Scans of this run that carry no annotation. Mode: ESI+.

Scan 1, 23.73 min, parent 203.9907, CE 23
| m/z | norm. int. |
| ---: | ---: |
| 46.788 | 0.12 |
| 57.420 | 0.16 |
| 57.528 | 0.11 |
| 61.732 | 0.12 |
| 76.738 | 0.11 |
| 78.322 | 0.13 |
| 83.686 | 0.11 |
| 84.740 | 0.14 |
| 155.933 | 0.16 |
| 203.991 | 1.00 |

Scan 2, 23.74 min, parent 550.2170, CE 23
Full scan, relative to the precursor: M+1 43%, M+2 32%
| m/z | norm. int. |
| ---: | ---: |
| 60.010 | 0.88 |
| 64.045 | 1.00 |
| 90.916 | 0.98 |
| 128.944 | 0.90 |
| 217.224 | 0.95 |
| 229.064 | 0.85 |
| 325.868 | 0.89 |
| 449.672 | 0.94 |

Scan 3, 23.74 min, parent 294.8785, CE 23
| m/z | norm. int. |
| ---: | ---: |
| 62.899 | 0.30 |
| 75.108 | 0.26 |
| 85.029 | 0.34 |
| 120.094 | 0.25 |
| 129.048 | 0.28 |
| 164.921 | 1.00 |
| 209.073 | 0.31 |
| 262.092 | 0.27 |

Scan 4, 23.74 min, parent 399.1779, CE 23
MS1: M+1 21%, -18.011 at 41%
| m/z | norm. int. |
| ---: | ---: |
| 67.073 | 0.02 |
| 68.943 | 0.02 |
| 192.095 | 0.02 |
| 319.388 | 0.02 |
| 344.418 | 0.02 |
| 399.178 | 1.00 |

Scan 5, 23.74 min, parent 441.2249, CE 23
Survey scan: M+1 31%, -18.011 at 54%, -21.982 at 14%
| m/z | norm. int. |
| ---: | ---: |
| 148.026 | 0.04 |
| 274.035 | 0.04 |
| 282.802 | 0.04 |
| 394.479 | 0.06 |
| 441.224 | 1.00 |

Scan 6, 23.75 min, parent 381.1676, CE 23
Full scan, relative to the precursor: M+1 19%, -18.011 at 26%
| m/z | norm. int. |
| ---: | ---: |
| 110.016 | 0.05 |
| 118.855 | 0.06 |
| 150.956 | 0.07 |
| 171.990 | 0.05 |
| 179.857 | 0.06 |
| 221.909 | 0.06 |
| 246.756 | 0.05 |
| 331.391 | 0.06 |
| 381.167 | 1.00 |

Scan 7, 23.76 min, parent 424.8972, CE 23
| m/z | norm. int. |
| ---: | ---: |
| 61.029 | 0.66 |
| 69.103 | 0.70 |
| 69.901 | 0.66 |
| 88.885 | 0.74 |
| 153.847 | 0.68 |
| 205.111 | 0.66 |
| 228.939 | 1.00 |
| 239.849 | 0.75 |
| 340.117 | 0.69 |
| 356.849 | 0.82 |

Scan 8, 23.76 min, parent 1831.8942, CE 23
| m/z | norm. int. |
| ---: | ---: |
| 202.089 | 1.00 |
| 309.431 | 0.52 |
| 319.924 | 0.57 |
| 321.612 | 0.56 |
| 322.547 | 0.51 |
| 347.030 | 0.54 |
| 354.763 | 0.53 |
| 358.021 | 0.69 |
| 1081.808 | 0.62 |
| 1190.599 | 0.63 |

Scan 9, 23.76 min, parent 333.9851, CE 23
| m/z | norm. int. |
| ---: | ---: |
| 61.115 | 0.54 |
| 77.372 | 0.58 |
| 97.828 | 0.53 |
| 98.677 | 0.70 |
| 107.983 | 0.55 |
| 131.800 | 0.52 |
| 187.402 | 0.66 |
| 204.027 | 1.00 |
| 226.310 | 0.52 |
| 311.694 | 0.55 |

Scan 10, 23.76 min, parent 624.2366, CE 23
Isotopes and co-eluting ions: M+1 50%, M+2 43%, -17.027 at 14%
| m/z | norm. int. |
| ---: | ---: |
| 132.956 | 0.76 |
| 154.924 | 0.87 |
| 221.086 | 0.88 |
| 235.842 | 0.78 |
| 239.094 | 1.00 |
| 254.784 | 0.75 |
| 295.103 | 0.95 |
| 363.369 | 0.84 |
| 435.418 | 0.79 |
| 464.371 | 0.93 |

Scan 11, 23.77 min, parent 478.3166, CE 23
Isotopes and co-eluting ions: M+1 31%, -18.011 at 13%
| m/z | norm. int. |
| ---: | ---: |
| 101.666 | 0.88 |
| 114.266 | 0.81 |
| 118.820 | 0.88 |
| 128.774 | 0.95 |
| 176.032 | 1.00 |
| 181.063 | 0.83 |
| 194.380 | 0.93 |
| 250.446 | 0.90 |
| 308.959 | 0.92 |

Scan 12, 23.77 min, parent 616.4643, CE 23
| m/z | norm. int. |
| ---: | ---: |
| 64.977 | 1.00 |
| 65.076 | 0.76 |
| 104.990 | 0.74 |
| 112.073 | 0.70 |
| 118.901 | 0.70 |
| 179.074 | 0.71 |
| 261.096 | 0.75 |
| 317.206 | 0.71 |
| 331.325 | 0.76 |
| 587.451 | 0.77 |

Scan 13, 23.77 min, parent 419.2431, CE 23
| m/z | norm. int. |
| ---: | ---: |
| 70.092 | 0.83 |
| 100.883 | 0.82 |
| 139.919 | 0.84 |
| 265.166 | 1.00 |
| 279.946 | 0.91 |
| 305.363 | 0.98 |
| 350.889 | 0.90 |
| 376.363 | 0.83 |

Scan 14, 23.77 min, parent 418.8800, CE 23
| m/z | norm. int. |
| ---: | ---: |
| 51.288 | 0.86 |
| 52.488 | 0.90 |
| 64.099 | 0.87 |
| 72.785 | 0.90 |
| 81.654 | 0.99 |
| 81.801 | 1.00 |
| 82.454 | 0.87 |
| 98.630 | 0.97 |
| 137.394 | 0.85 |
| 220.029 | 0.94 |

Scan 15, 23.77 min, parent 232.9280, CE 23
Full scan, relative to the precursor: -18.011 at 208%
| m/z | norm. int. |
| ---: | ---: |
| 93.979 | 0.63 |
| 138.150 | 0.67 |
| 183.153 | 0.68 |
| 206.107 | 0.64 |
| 225.868 | 0.87 |
| 232.928 | 1.00 |

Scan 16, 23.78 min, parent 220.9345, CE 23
| m/z | norm. int. |
| ---: | ---: |
| 90.977 | 1.00 |

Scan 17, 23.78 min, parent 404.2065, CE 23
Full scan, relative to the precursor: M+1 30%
| m/z | norm. int. |
| ---: | ---: |
| 62.924 | 0.80 |
| 184.101 | 0.72 |
| 189.168 | 0.77 |
| 394.199 | 0.80 |
| 404.204 | 1.00 |

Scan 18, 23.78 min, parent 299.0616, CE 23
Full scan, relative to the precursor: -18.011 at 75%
| m/z | norm. int. |
| ---: | ---: |
| 106.126 | 0.65 |
| 178.932 | 0.47 |
| 299.061 | 1.00 |

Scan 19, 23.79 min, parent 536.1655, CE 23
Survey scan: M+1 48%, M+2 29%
| m/z | norm. int. |
| ---: | ---: |
| 131.850 | 0.24 |
| 149.045 | 0.35 |
| 168.196 | 0.23 |
| 281.053 | 0.38 |
| 299.062 | 1.00 |
| 393.054 | 0.24 |
| 415.037 | 0.41 |
| 451.873 | 0.26 |
| 503.108 | 0.43 |
| 513.707 | 0.23 |

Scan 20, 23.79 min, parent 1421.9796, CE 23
| m/z | norm. int. |
| ---: | ---: |
| 194.014 | 0.16 |
| 202.066 | 0.25 |
| 210.929 | 0.16 |
| 301.899 | 0.17 |
| 433.660 | 0.18 |
| 444.517 | 0.18 |
| 896.069 | 0.23 |
| 1421.984 | 1.00 |

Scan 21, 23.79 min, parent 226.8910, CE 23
| m/z | norm. int. |
| ---: | ---: |
| 59.074 | 0.61 |
| 160.166 | 0.61 |
| 226.891 | 1.00 |

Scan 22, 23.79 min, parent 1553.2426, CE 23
| m/z | norm. int. |
| ---: | ---: |
| 181.114 | 0.84 |
| 191.304 | 0.82 |
| 240.658 | 0.88 |
| 309.369 | 0.87 |
| 620.672 | 0.94 |
| 740.212 | 0.96 |
| 779.092 | 0.93 |
| 788.220 | 0.95 |
| 1046.268 | 0.97 |
| 1284.352 | 1.00 |

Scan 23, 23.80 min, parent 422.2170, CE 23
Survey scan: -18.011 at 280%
| m/z | norm. int. |
| ---: | ---: |
| 62.981 | 0.85 |
| 142.990 | 0.96 |
| 143.874 | 0.95 |
| 295.165 | 0.83 |
| 346.071 | 1.00 |

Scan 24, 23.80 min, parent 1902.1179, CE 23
| m/z | norm. int. |
| ---: | ---: |
| 160.101 | 0.54 |
| 183.445 | 0.56 |
| 202.089 | 1.00 |
| 315.669 | 0.57 |
| 326.905 | 0.56 |
| 395.778 | 0.60 |
| 992.218 | 0.67 |

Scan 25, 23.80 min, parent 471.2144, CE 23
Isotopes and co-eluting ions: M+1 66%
| m/z | norm. int. |
| ---: | ---: |
| 59.953 | 0.21 |
| 82.887 | 0.20 |
| 371.726 | 0.20 |
| 444.154 | 0.23 |
| 464.006 | 0.21 |
| 471.213 | 1.00 |

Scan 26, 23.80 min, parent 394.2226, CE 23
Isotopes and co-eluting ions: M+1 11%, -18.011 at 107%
| m/z | norm. int. |
| ---: | ---: |
| 62.971 | 0.89 |
| 92.896 | 0.82 |
| 135.893 | 0.89 |
| 196.948 | 0.83 |
| 234.748 | 0.96 |
| 255.222 | 1.00 |
| 278.149 | 0.93 |

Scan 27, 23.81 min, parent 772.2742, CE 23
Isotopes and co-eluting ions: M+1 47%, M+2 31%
| m/z | norm. int. |
| ---: | ---: |
| 80.948 | 0.88 |
| 82.945 | 0.63 |
| 140.835 | 0.63 |
| 154.193 | 0.71 |
| 221.084 | 1.00 |
| 259.861 | 0.71 |
| 295.104 | 0.72 |
| 312.148 | 0.77 |
| 314.673 | 0.70 |
| 369.123 | 0.88 |

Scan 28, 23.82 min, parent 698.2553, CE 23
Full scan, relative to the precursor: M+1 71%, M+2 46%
| m/z | norm. int. |
| ---: | ---: |
| 88.978 | 0.29 |
| 107.967 | 0.21 |
| 206.247 | 0.23 |
| 221.085 | 0.37 |
| 239.095 | 0.87 |
| 295.104 | 1.00 |
| 299.062 | 0.26 |
| 369.123 | 0.52 |
| 453.172 | 0.21 |
| 596.617 | 0.22 |

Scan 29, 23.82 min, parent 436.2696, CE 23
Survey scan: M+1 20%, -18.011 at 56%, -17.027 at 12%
| m/z | norm. int. |
| ---: | ---: |
| 115.942 | 0.89 |
| 166.890 | 0.79 |
| 225.909 | 0.92 |
| 242.219 | 0.80 |
| 359.791 | 1.00 |

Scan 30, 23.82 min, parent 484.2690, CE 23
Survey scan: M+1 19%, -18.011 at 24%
| m/z | norm. int. |
| ---: | ---: |
| 56.043 | 0.37 |
| 85.892 | 0.33 |
| 91.939 | 0.36 |
| 203.085 | 1.00 |
| 484.273 | 0.71 |

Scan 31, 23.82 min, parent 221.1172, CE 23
| m/z | norm. int. |
| ---: | ---: |
| 90.977 | 0.44 |
| 175.854 | 0.06 |
| 181.010 | 0.06 |
| 194.853 | 0.06 |
| 221.117 | 1.00 |

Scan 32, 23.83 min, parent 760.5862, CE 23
| m/z | norm. int. |
| ---: | ---: |
| 184.074 | 1.00 |
| 281.051 | 0.58 |
| 299.062 | 0.99 |
| 300.063 | 0.60 |
| 301.058 | 0.86 |
| 415.038 | 0.43 |
| 429.089 | 0.50 |
| 431.086 | 0.64 |
| 504.108 | 0.42 |
| 505.107 | 0.78 |

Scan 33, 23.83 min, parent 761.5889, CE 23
| m/z | norm. int. |
| ---: | ---: |
| 184.074 | 0.73 |
| 281.051 | 0.36 |
| 299.061 | 1.00 |
| 300.062 | 0.49 |
| 301.059 | 0.52 |
| 302.061 | 0.31 |
| 417.036 | 0.39 |
| 418.037 | 0.27 |
| 431.088 | 0.44 |
| 505.105 | 0.44 |

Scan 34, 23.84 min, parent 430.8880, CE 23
| m/z | norm. int. |
| ---: | ---: |
| 120.089 | 0.45 |
| 215.959 | 0.47 |
| 233.054 | 0.49 |
| 360.030 | 0.59 |
| 361.026 | 1.00 |

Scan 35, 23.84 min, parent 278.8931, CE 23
| m/z | norm. int. |
| ---: | ---: |
| 72.000 | 1.00 |
| 145.096 | 0.96 |

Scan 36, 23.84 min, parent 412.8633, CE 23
| m/z | norm. int. |
| ---: | ---: |
| 92.016 | 0.82 |
| 119.917 | 0.82 |
| 232.055 | 0.79 |
| 282.906 | 1.00 |
| 291.043 | 0.76 |
| 295.867 | 0.85 |
| 327.906 | 0.80 |

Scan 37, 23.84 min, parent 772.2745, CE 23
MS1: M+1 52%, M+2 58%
| m/z | norm. int. |
| ---: | ---: |
| 85.022 | 0.84 |
| 107.967 | 1.00 |
| 150.150 | 0.87 |
| 370.123 | 0.90 |
| 634.087 | 0.88 |

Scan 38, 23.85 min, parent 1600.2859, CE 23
| m/z | norm. int. |
| ---: | ---: |
| 172.086 | 0.82 |
| 176.238 | 0.87 |
| 218.350 | 0.82 |
| 257.237 | 0.80 |
| 488.352 | 0.83 |
| 629.018 | 0.88 |
| 663.863 | 0.89 |
| 695.524 | 0.84 |
| 1028.115 | 0.85 |
| 1413.897 | 1.00 |

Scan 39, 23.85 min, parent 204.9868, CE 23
| m/z | norm. int. |
| ---: | ---: |
| 88.978 | 0.15 |
| 181.162 | 0.07 |
| 204.987 | 1.00 |

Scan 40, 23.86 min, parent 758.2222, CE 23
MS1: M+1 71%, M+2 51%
| m/z | norm. int. |
| ---: | ---: |
| 221.085 | 0.16 |
| 239.095 | 0.22 |
| 281.051 | 0.30 |
| 299.062 | 1.00 |
| 341.019 | 0.12 |
| 355.070 | 0.49 |
| 359.029 | 0.36 |
| 415.037 | 0.45 |
| 429.089 | 0.61 |
| 503.107 | 0.70 |

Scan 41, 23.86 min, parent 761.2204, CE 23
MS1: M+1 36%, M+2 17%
| m/z | norm. int. |
| ---: | ---: |
| 80.948 | 0.26 |
| 184.073 | 1.00 |
| 281.051 | 0.20 |
| 299.062 | 0.43 |
| 300.063 | 0.25 |
| 301.060 | 0.45 |
| 358.067 | 0.18 |
| 431.086 | 0.24 |
| 505.106 | 0.25 |
| 506.105 | 0.28 |

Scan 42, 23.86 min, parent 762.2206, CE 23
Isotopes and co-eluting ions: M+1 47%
| m/z | norm. int. |
| ---: | ---: |
| 106.100 | 0.38 |
| 107.967 | 0.44 |
| 183.088 | 0.38 |
| 184.074 | 1.00 |
| 300.063 | 0.62 |
| 367.221 | 0.39 |
| 417.034 | 0.51 |
| 432.086 | 0.55 |
| 555.009 | 0.41 |
| 738.832 | 0.37 |

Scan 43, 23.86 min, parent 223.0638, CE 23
| m/z | norm. int. |
| ---: | ---: |
| 141.818 | 0.13 |
| 150.970 | 0.13 |
| 223.064 | 1.00 |

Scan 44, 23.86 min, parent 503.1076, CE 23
| m/z | norm. int. |
| ---: | ---: |
| 99.887 | 0.26 |
| 149.045 | 0.40 |
| 167.056 | 0.30 |
| 197.782 | 0.24 |
| 210.807 | 0.27 |
| 268.941 | 0.32 |
| 281.051 | 0.49 |
| 299.062 | 0.96 |
| 344.973 | 0.28 |
| 415.037 | 1.00 |

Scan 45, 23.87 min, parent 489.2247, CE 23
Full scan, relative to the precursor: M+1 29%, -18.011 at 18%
| m/z | norm. int. |
| ---: | ---: |
| 60.016 | 0.06 |
| 121.844 | 0.06 |
| 179.219 | 0.06 |
| 208.878 | 0.06 |
| 232.081 | 0.07 |
| 458.041 | 0.07 |
| 489.225 | 1.00 |

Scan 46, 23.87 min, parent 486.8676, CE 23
| m/z | norm. int. |
| ---: | ---: |
| 71.039 | 0.90 |
| 109.859 | 0.92 |
| 162.098 | 0.95 |
| 429.312 | 1.00 |
| 441.260 | 0.95 |

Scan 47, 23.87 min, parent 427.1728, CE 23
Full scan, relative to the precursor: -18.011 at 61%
| m/z | norm. int. |
| ---: | ---: |
| 57.896 | 0.15 |
| 118.922 | 0.15 |
| 144.880 | 0.16 |
| 170.836 | 0.13 |
| 368.909 | 0.14 |
| 419.126 | 0.13 |
| 427.172 | 1.00 |

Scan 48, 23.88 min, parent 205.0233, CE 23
| m/z | norm. int. |
| ---: | ---: |
| 75.879 | 0.09 |
| 103.977 | 0.10 |
| 126.855 | 0.09 |
| 205.023 | 1.00 |

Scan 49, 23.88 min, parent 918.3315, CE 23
| m/z | norm. int. |
| ---: | ---: |
| 101.067 | 0.99 |
| 136.131 | 0.88 |
| 176.798 | 0.96 |
| 249.884 | 1.00 |
| 320.377 | 0.82 |
| 330.689 | 0.93 |
| 509.953 | 0.93 |
| 538.067 | 0.90 |
| 738.816 | 0.92 |

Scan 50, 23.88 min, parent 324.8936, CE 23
| m/z | norm. int. |
| ---: | ---: |
| 82.876 | 0.17 |
| 203.085 | 1.00 |
| 223.793 | 0.19 |
| 270.050 | 0.16 |
| 306.107 | 0.17 |

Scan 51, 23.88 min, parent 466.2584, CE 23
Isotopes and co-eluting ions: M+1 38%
| m/z | norm. int. |
| ---: | ---: |
| 56.864 | 0.60 |
| 73.748 | 0.61 |
| 84.163 | 0.65 |
| 137.553 | 0.56 |
| 137.617 | 0.55 |
| 148.527 | 0.61 |
| 178.667 | 0.59 |
| 202.066 | 1.00 |
| 208.558 | 0.64 |
| 289.840 | 0.57 |

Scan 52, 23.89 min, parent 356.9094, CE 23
| m/z | norm. int. |
| ---: | ---: |
| 103.894 | 1.00 |
| 216.147 | 0.83 |
| 261.139 | 0.94 |

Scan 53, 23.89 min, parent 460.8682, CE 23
| m/z | norm. int. |
| ---: | ---: |
| 51.584 | 0.79 |
| 53.414 | 0.83 |
| 55.200 | 0.83 |
| 61.333 | 0.80 |
| 68.200 | 0.80 |
| 84.328 | 1.00 |
| 94.954 | 0.85 |
| 122.936 | 0.82 |
| 217.610 | 0.83 |
| 326.650 | 0.82 |

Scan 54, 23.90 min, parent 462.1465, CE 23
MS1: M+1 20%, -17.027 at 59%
| m/z | norm. int. |
| ---: | ---: |
| 63.121 | 0.94 |
| 70.067 | 0.95 |
| 71.809 | 0.83 |
| 75.287 | 1.00 |
| 108.154 | 0.97 |
| 121.501 | 0.92 |
| 162.962 | 0.96 |
| 357.873 | 0.88 |

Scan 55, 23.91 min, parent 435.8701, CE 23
| m/z | norm. int. |
| ---: | ---: |
| 201.862 | 0.45 |
| 202.066 | 1.00 |
| 207.203 | 0.44 |
| 281.312 | 0.53 |
| 306.986 | 0.45 |
| 311.373 | 0.46 |

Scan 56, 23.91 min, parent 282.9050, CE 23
| m/z | norm. int. |
| ---: | ---: |
| 61.484 | 0.89 |
| 72.305 | 0.88 |
| 111.390 | 0.88 |
| 190.981 | 0.83 |
| 195.544 | 1.00 |
| 250.577 | 0.93 |

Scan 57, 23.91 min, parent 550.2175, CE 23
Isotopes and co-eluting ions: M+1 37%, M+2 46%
| m/z | norm. int. |
| ---: | ---: |
| 201.067 | 0.89 |
| 217.861 | 0.78 |
| 356.345 | 0.93 |
| 526.264 | 1.00 |

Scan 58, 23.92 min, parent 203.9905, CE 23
| m/z | norm. int. |
| ---: | ---: |
| 52.939 | 0.09 |
| 65.954 | 0.10 |
| 74.996 | 0.11 |
| 79.935 | 0.10 |
| 80.064 | 0.11 |
| 180.046 | 0.10 |
| 203.991 | 1.00 |

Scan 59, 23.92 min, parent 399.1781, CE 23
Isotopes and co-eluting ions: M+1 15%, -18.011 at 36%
| m/z | norm. int. |
| ---: | ---: |
| 53.513 | 0.02 |
| 83.658 | 0.02 |
| 90.500 | 0.02 |
| 115.468 | 0.02 |
| 134.484 | 0.02 |
| 139.629 | 0.02 |
| 143.606 | 0.02 |
| 212.640 | 0.02 |
| 399.178 | 1.00 |

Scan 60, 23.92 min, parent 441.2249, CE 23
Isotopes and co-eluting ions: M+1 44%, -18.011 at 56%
| m/z | norm. int. |
| ---: | ---: |
| 88.949 | 0.04 |
| 105.966 | 0.04 |
| 125.977 | 0.04 |
| 205.138 | 0.04 |
| 222.028 | 0.04 |
| 227.214 | 0.03 |
| 248.986 | 0.04 |
| 292.045 | 0.04 |
| 312.044 | 0.04 |
| 441.224 | 1.00 |

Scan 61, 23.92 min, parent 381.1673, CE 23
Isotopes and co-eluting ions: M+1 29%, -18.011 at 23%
| m/z | norm. int. |
| ---: | ---: |
| 60.980 | 0.06 |
| 214.055 | 0.06 |
| 236.198 | 0.06 |
| 353.202 | 0.08 |
| 381.168 | 1.00 |

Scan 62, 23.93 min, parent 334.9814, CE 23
| m/z | norm. int. |
| ---: | ---: |
| 76.007 | 0.45 |
| 88.978 | 0.46 |
| 114.845 | 0.50 |
| 120.062 | 0.48 |
| 121.063 | 0.51 |
| 151.884 | 0.53 |
| 205.023 | 1.00 |
| 253.910 | 0.48 |

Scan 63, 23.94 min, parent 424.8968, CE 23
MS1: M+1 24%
| m/z | norm. int. |
| ---: | ---: |
| 90.035 | 1.00 |
| 178.942 | 0.92 |
| 303.287 | 0.89 |
| 354.425 | 0.97 |
| 397.218 | 0.95 |

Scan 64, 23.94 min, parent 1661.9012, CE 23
| m/z | norm. int. |
| ---: | ---: |
| 155.347 | 0.79 |
| 266.931 | 0.96 |
| 352.835 | 1.00 |
| 540.140 | 0.81 |
| 718.964 | 0.90 |

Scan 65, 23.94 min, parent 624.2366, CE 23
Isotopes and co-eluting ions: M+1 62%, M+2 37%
| m/z | norm. int. |
| ---: | ---: |
| 121.079 | 0.66 |
| 153.962 | 0.66 |
| 212.909 | 0.71 |
| 295.103 | 1.00 |
| 415.396 | 0.56 |

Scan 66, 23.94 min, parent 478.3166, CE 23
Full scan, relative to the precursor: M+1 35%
| m/z | norm. int. |
| ---: | ---: |
| 59.031 | 0.95 |
| 112.115 | 0.99 |
| 162.132 | 1.00 |
| 344.886 | 0.89 |
| 454.910 | 0.97 |

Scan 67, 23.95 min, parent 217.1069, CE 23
| m/z | norm. int. |
| ---: | ---: |
| 51.007 | 0.14 |
| 83.032 | 0.13 |
| 99.853 | 0.15 |
| 155.071 | 0.22 |
| 217.106 | 1.00 |

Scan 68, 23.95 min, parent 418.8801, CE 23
| m/z | norm. int. |
| ---: | ---: |
| 61.898 | 0.50 |
| 140.154 | 0.56 |
| 215.102 | 0.51 |
| 243.754 | 0.55 |
| 277.701 | 0.44 |
| 350.253 | 0.56 |
| 350.893 | 1.00 |

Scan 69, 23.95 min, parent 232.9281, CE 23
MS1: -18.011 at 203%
| m/z | norm. int. |
| ---: | ---: |
| 75.592 | 0.92 |
| 77.374 | 0.84 |
| 83.852 | 0.93 |
| 106.402 | 1.00 |
| 120.680 | 0.79 |
| 148.737 | 0.90 |
| 232.929 | 0.84 |

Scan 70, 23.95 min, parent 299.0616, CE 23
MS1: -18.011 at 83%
| m/z | norm. int. |
| ---: | ---: |
| 68.935 | 0.47 |
| 77.021 | 0.41 |
| 78.043 | 0.40 |
| 82.097 | 0.43 |
| 108.964 | 0.39 |
| 116.092 | 0.48 |
| 148.872 | 0.50 |
| 184.910 | 0.42 |
| 225.127 | 0.66 |
| 299.062 | 1.00 |

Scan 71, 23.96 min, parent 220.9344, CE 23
| m/z | norm. int. |
| ---: | ---: |
| 74.885 | 0.10 |
| 90.977 | 1.00 |
| 142.869 | 0.09 |

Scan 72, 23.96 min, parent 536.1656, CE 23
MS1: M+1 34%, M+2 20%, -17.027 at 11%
| m/z | norm. int. |
| ---: | ---: |
| 70.893 | 0.17 |
| 127.118 | 0.17 |
| 281.051 | 0.21 |
| 299.061 | 1.00 |
| 317.729 | 0.18 |
| 415.037 | 0.55 |
| 422.666 | 0.18 |
| 457.177 | 0.18 |
| 503.109 | 0.28 |
| 517.841 | 0.18 |

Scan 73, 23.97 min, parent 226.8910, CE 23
| m/z | norm. int. |
| ---: | ---: |
| 54.966 | 0.72 |
| 60.067 | 0.74 |
| 90.997 | 0.77 |
| 226.890 | 1.00 |

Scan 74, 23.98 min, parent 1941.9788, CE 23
| m/z | norm. int. |
| ---: | ---: |
| 154.220 | 0.84 |
| 217.625 | 0.80 |
| 446.402 | 0.86 |
| 458.897 | 0.81 |
| 499.950 | 0.81 |
| 545.378 | 0.85 |
| 590.152 | 0.96 |
| 675.956 | 0.88 |
| 809.584 | 0.84 |
| 1700.148 | 1.00 |

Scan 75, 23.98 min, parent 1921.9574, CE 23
| m/z | norm. int. |
| ---: | ---: |
| 173.674 | 1.00 |
| 191.638 | 0.85 |
| 217.051 | 0.83 |
| 227.657 | 0.86 |
| 268.679 | 0.91 |
| 278.422 | 0.85 |
| 369.804 | 0.88 |
| 626.919 | 0.91 |
| 756.137 | 0.96 |
| 1460.862 | 0.95 |

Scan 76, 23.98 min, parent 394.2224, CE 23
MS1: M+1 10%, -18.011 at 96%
| m/z | norm. int. |
| ---: | ---: |
| 207.804 | 0.81 |
| 223.939 | 1.00 |
| 228.206 | 0.82 |
| 262.199 | 0.87 |
| 296.774 | 0.86 |

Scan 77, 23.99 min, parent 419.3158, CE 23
| m/z | norm. int. |
| ---: | ---: |
| 184.209 | 0.49 |
| 202.066 | 1.00 |
| 282.905 | 0.62 |
| 352.857 | 0.52 |
| 376.218 | 0.54 |

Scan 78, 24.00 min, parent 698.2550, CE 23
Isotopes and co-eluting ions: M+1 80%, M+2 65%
| m/z | norm. int. |
| ---: | ---: |
| 221.084 | 0.59 |
| 228.904 | 0.31 |
| 239.096 | 0.64 |
| 295.103 | 1.00 |
| 369.121 | 0.76 |

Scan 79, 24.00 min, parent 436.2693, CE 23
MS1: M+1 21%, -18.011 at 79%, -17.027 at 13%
| m/z | norm. int. |
| ---: | ---: |
| 51.049 | 0.78 |
| 51.914 | 0.80 |
| 216.072 | 0.94 |
| 227.210 | 0.80 |
| 248.776 | 1.00 |
| 301.026 | 0.84 |

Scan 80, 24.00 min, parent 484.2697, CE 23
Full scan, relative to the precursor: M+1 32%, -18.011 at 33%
| m/z | norm. int. |
| ---: | ---: |
| 66.991 | 0.68 |
| 103.071 | 0.62 |
| 120.114 | 0.66 |
| 122.110 | 0.67 |
| 165.214 | 0.83 |
| 263.912 | 0.71 |
| 406.469 | 0.65 |
| 474.460 | 0.64 |
| 484.273 | 1.00 |

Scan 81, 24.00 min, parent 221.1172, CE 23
| m/z | norm. int. |
| ---: | ---: |
| 59.069 | 0.06 |
| 90.977 | 0.49 |
| 221.117 | 1.00 |

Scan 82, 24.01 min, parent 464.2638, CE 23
| m/z | norm. int. |
| ---: | ---: |
| 66.048 | 0.89 |
| 73.055 | 0.88 |
| 103.031 | 0.96 |
| 108.087 | 0.91 |
| 259.972 | 0.86 |
| 314.266 | 0.87 |
| 376.166 | 1.00 |
| 428.321 | 0.86 |

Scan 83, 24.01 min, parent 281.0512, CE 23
| m/z | norm. int. |
| ---: | ---: |
| 71.993 | 0.35 |
| 73.903 | 0.36 |
| 101.897 | 0.35 |
| 134.901 | 0.35 |
| 213.239 | 0.37 |
| 281.051 | 1.00 |

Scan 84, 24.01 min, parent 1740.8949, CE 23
| m/z | norm. int. |
| ---: | ---: |
| 156.785 | 0.79 |
| 179.935 | 0.97 |
| 210.296 | 1.00 |
| 223.321 | 0.81 |
| 252.135 | 0.81 |
| 304.562 | 0.86 |
| 482.903 | 0.79 |
| 621.375 | 0.87 |
| 1599.288 | 0.98 |

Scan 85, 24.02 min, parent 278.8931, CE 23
| m/z | norm. int. |
| ---: | ---: |
| 73.000 | 0.95 |
| 104.978 | 1.00 |
| 173.066 | 0.86 |
| 207.153 | 0.90 |

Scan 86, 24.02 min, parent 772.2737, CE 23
| m/z | norm. int. |
| ---: | ---: |
| 82.112 | 0.70 |
| 88.978 | 0.78 |
| 107.967 | 0.69 |
| 202.066 | 1.00 |
| 232.009 | 0.68 |
| 290.764 | 0.69 |
| 295.103 | 0.90 |
| 369.122 | 0.76 |
| 451.891 | 0.74 |
| 530.425 | 0.71 |

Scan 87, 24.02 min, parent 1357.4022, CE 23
| m/z | norm. int. |
| ---: | ---: |
| 149.188 | 0.88 |
| 178.230 | 0.83 |
| 199.077 | 0.95 |
| 292.934 | 0.94 |
| 334.396 | 0.91 |
| 475.191 | 1.00 |
| 504.066 | 0.90 |
| 790.016 | 0.86 |
| 1124.484 | 0.94 |
| 1193.606 | 0.85 |

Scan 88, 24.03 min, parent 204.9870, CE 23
| m/z | norm. int. |
| ---: | ---: |
| 56.927 | 0.12 |
| 88.978 | 0.17 |
| 126.132 | 0.09 |
| 204.987 | 1.00 |

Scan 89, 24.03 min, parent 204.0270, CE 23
| m/z | norm. int. |
| ---: | ---: |
| 88.978 | 0.17 |
| 88.996 | 0.12 |
| 114.861 | 0.13 |
| 173.081 | 0.13 |
| 187.049 | 0.12 |
| 204.027 | 1.00 |

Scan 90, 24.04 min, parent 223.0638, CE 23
| m/z | norm. int. |
| ---: | ---: |
| 55.066 | 0.10 |
| 57.017 | 0.09 |
| 135.098 | 0.08 |
| 162.987 | 0.09 |
| 171.010 | 0.11 |
| 223.064 | 1.00 |

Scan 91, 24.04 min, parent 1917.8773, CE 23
| m/z | norm. int. |
| ---: | ---: |
| 154.334 | 0.88 |
| 198.332 | 0.84 |
| 223.403 | 0.78 |
| 423.451 | 0.77 |
| 452.009 | 0.94 |
| 466.376 | 0.79 |
| 509.224 | 0.89 |
| 1100.220 | 0.83 |
| 1427.929 | 1.00 |
| 1661.042 | 0.83 |

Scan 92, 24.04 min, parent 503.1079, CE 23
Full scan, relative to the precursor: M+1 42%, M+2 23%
| m/z | norm. int. |
| ---: | ---: |
| 149.045 | 0.22 |
| 167.055 | 0.31 |
| 221.085 | 0.17 |
| 235.143 | 0.17 |
| 251.849 | 0.17 |
| 281.051 | 0.25 |
| 299.062 | 1.00 |
| 415.037 | 0.43 |
| 435.916 | 0.16 |
| 503.105 | 0.21 |

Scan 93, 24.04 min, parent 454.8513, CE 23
| m/z | norm. int. |
| ---: | ---: |
| 83.922 | 0.82 |
| 113.079 | 1.00 |
| 166.140 | 0.95 |
| 214.060 | 0.88 |
| 218.934 | 0.95 |
| 225.199 | 0.97 |
| 246.300 | 0.92 |
| 306.709 | 0.99 |

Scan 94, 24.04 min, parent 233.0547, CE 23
| m/z | norm. int. |
| ---: | ---: |
| 88.978 | 0.30 |
| 147.048 | 0.23 |
| 181.859 | 0.23 |
| 187.021 | 0.27 |
| 216.829 | 0.23 |
| 233.055 | 1.00 |

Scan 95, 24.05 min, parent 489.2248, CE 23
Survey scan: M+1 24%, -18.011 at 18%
| m/z | norm. int. |
| ---: | ---: |
| 124.014 | 0.06 |
| 162.081 | 0.05 |
| 243.877 | 0.06 |
| 317.047 | 0.06 |
| 489.225 | 1.00 |

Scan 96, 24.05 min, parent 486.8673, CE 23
| m/z | norm. int. |
| ---: | ---: |
| 54.521 | 0.83 |
| 54.881 | 0.89 |
| 99.103 | 0.79 |
| 107.218 | 0.87 |
| 110.545 | 0.95 |
| 147.593 | 1.00 |
| 159.541 | 0.84 |
| 202.696 | 0.96 |

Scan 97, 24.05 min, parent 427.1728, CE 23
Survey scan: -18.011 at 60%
| m/z | norm. int. |
| ---: | ---: |
| 57.734 | 0.21 |
| 64.687 | 0.21 |
| 147.698 | 0.19 |
| 162.554 | 0.19 |
| 166.089 | 0.21 |
| 169.706 | 0.19 |
| 179.415 | 0.25 |
| 202.399 | 0.20 |
| 233.396 | 0.19 |
| 427.171 | 1.00 |

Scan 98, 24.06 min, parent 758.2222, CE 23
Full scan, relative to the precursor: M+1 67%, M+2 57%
| m/z | norm. int. |
| ---: | ---: |
| 221.085 | 0.14 |
| 225.043 | 0.12 |
| 239.095 | 0.20 |
| 281.051 | 0.29 |
| 299.062 | 1.00 |
| 355.070 | 0.43 |
| 359.028 | 0.41 |
| 415.037 | 0.48 |
| 429.088 | 0.62 |
| 503.107 | 0.57 |

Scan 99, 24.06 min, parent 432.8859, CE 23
| m/z | norm. int. |
| ---: | ---: |
| 50.025 | 0.81 |
| 148.123 | 1.00 |
| 159.928 | 0.85 |
| 160.032 | 0.83 |
| 406.493 | 0.83 |

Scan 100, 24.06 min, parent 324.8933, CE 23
| m/z | norm. int. |
| ---: | ---: |
| 64.024 | 0.82 |
| 75.946 | 0.82 |
| 88.978 | 1.00 |
| 123.935 | 0.84 |
| 206.257 | 0.81 |
| 212.111 | 0.85 |
| 272.040 | 0.88 |

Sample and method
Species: Homo sapiens
MS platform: Thermo Orbitrap Exploris 240
Sample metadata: treatment: mock infection; time: 24 hours post infection; material: cultured fibroblast cells; strain: HFF-hTERT fibroblasts; chromatography: Reversed phase; Phenomenex Kinetex C18 (100 x 2.1mm,2.6um); sample source: Primary human fibroblast cells (HFF)
Title: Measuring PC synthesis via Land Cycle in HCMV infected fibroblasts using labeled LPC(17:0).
